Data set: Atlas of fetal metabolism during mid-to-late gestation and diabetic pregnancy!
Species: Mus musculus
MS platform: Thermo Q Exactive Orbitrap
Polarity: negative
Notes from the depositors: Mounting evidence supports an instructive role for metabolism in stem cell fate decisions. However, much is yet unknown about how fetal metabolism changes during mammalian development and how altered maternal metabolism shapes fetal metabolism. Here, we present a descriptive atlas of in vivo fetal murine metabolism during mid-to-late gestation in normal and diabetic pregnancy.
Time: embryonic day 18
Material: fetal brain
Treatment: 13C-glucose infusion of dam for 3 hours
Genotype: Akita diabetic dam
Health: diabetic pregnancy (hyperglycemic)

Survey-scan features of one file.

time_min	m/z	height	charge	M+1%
12.54	137.531	1.9e5	-	-
12.54	984.177	1.5e5	1	47
12.54	80.015	1.5e5	-	-
12.54	71.238	1.3e5	-	-
12.54	325.077	1.2e5	-	-
12.54	94.991	1.1e5	-	-
12.54	284.040	1.0e5	-	-
12.54	679.080	1.0e5	1	29
12.54	196.060	9.7e4	-	-
12.54	150.520	9.6e4	-	-
12.54	173.007	9.5e4	-	-
12.54	417.991	6.7e4	-	-
12.54	665.087	6.5e4	-	-
12.54	852.215	5.7e4	1	47
12.54	398.037	5.5e4	-	-
12.54	306.063	5.3e4	-	-
12.54	73.680	4.3e4	-	-
12.54	213.063	4.1e4	-	-
12.54	71.236	3.8e4	-	-
12.54	161.031	3.6e4	-	-
12.54	346.057	3.5e4	-	-
12.54	71.349	3.5e4	-	-
12.54	107.520	3.4e4	-	-
12.54	327.083	3.3e4	-	-
12.54	138.032	3.2e4	-	-
12.54	75.513	2.8e4	-	-
12.54	258.060	2.5e4	-	-
12.54	129.515	2.4e4	-	-
12.54	307.066	2.4e4	-	-
12.54	106.531	1.6e4	-	-
12.54	629.123	1.5e4	-	-
12.54	112.998	1.4e4	-	-
12.54	308.070	1.3e4	-	-
12.54	112.002	1.0e4	-	-
12.59	531.147	1.1e5	1	24
12.59	380.027	6.6e4	-	-
12.59	362.029	4.6e4	-	-
12.59	423.037	4.5e4	-	-
12.59	362.016	3.5e4	-	-
12.59	91.242	3.1e4	-	-
